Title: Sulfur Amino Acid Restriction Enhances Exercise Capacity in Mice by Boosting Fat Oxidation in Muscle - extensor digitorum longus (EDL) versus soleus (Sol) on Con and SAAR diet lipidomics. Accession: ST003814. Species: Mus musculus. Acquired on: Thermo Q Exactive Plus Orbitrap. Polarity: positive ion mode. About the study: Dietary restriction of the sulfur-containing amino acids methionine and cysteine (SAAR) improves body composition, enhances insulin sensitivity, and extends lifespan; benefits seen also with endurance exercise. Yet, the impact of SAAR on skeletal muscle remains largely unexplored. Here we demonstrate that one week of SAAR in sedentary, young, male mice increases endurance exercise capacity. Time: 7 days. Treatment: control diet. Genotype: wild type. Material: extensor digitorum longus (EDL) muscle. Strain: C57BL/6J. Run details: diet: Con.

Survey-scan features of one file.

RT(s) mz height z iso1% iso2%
419 404.264 1.8e6 1 17 -
419 556.384 4.9e5 - - -
419 478.280 4.4e5 - - -
419 343.190 4.3e5 - - -
419 378.248 4.2e5 - - -
419 452.337 3.5e5 - - -
419 944.506 3.3e5 - - -
419 355.248 3.3e5 - - -
419 382.331 3.3e5 - - -
419 648.432 2.9e5 - - -
419 279.159 2.8e5 - - -
419 678.442 2.2e5 - - -
420 337.104 1.6e6 - - -
420 454.352 4.8e5 - - -
420 612.359 4.8e5 - - -
420 482.384 4.6e5 - - -
420 468.368 3.9e5 - - -
420 255.159 3.1e5 - - -
420 836.500 3.1e5 - - -
420 594.385 2.9e5 - - -
420 614.426 2.7e5 - - -
420 540.353 2.5e5 - - -
422 383.279 7.6e5 - - -
422 428.337 6.9e5 - - -
422 474.342 6.2e5 - - -
422 368.316 4.3e5 - - -
422 572.416 2.7e5 - - -
422 347.185 2.3e5 - - -
422 910.537 2.3e5 - - -
422 866.475 2.3e5 - - -
423 456.368 7.3e5 - - -
423 388.305 3.5e5 - - -
423 676.426 3.0e5 - - -
423 588.410 2.9e5 - - -
423 441.154 2.9e5 - - -
423 304.284 2.9e5 - - -
423 363.156 2.8e5 - - -
423 500.394 2.7e5 - - -
423 532.384 2.6e5 - - -
423 562.395 2.4e5 - - -
425 320.206 1.4e6 - - -
425 458.181 1.0e6 - - -
425 500.358 7.5e5 - - -
425 732.546 6.5e5 1 43 -
425 574.395 4.6e5 - - -
425 259.133 3.9e5 - - -
425 394.295 3.8e5 - - -
425 600.410 3.5e5 - - -
425 496.363 3.4e5 - - -
425 743.382 2.1e5 - - -
426 375.206 1.5e6 - - -
426 271.205 1.4e6 - - -
426 389.185 1.0e6 - - -
426 414.321 9.7e5 - - -
426 477.335 5.9e5 - - -
426 558.400 3.8e5 - - -
426 309.148 3.0e5 - - -
426 501.325 2.3e5 - - -
427 271.169 9.4e5 - - -
427 267.122 3.0e5 - - -
427 497.235 2.9e5 - - -
427 363.252 2.7e5 - - -
427 746.468 2.3e5 - - -
427 960.501 2.3e5 - - -
429 322.237 1.6e6 - - -
429 281.174 8.7e5 - - -
429 570.379 4.9e5 - - -
430 370.331 1.1e6 - - -
430 396.347 9.5e5 - - -
430 315.135 9.0e5 - - -
430 259.169 7.1e5 - - -
430 342.300 6.7e5 - - -
430 261.221 6.4e5 - - -
430 627.762 3.0e5 3 76 -
430 510.379 2.7e5 - - -
432 790.588 7.0e5 1 51 -
432 298.346 4.2e5 - - -
432 496.311 4.0e5 - - -
432 381.164 3.7e5 - - -
432 911.114 3.4e5 - - -
432 598.411 2.5e5 - - -
432 395.279 2.1e5 - - -
433 267.174 1.2e6 - - -
433 343.190 1.1e6 - - -
433 277.034 4.1e5 - - -
433 888.599 3.3e5 2 109 -
433 377.166 2.4e5 - - -
434 285.184 1.4e6 1 20 -
434 283.169 1.2e6 - - -
434 311.200 1.0e6 - - -
434 363.206 6.5e5 - - -
434 317.324 6.2e5 - - -
434 384.347 4.3e5 - - -
434 410.268 4.1e5 - - -
434 844.573 4.0e5 2 69 -
434 341.268 3.6e5 - - -
434 866.585 3.6e5 2 86 -
434 886.464 2.9e5 - - -
434 488.234 2.8e5 - - -
434 302.268 2.7e5 - - -
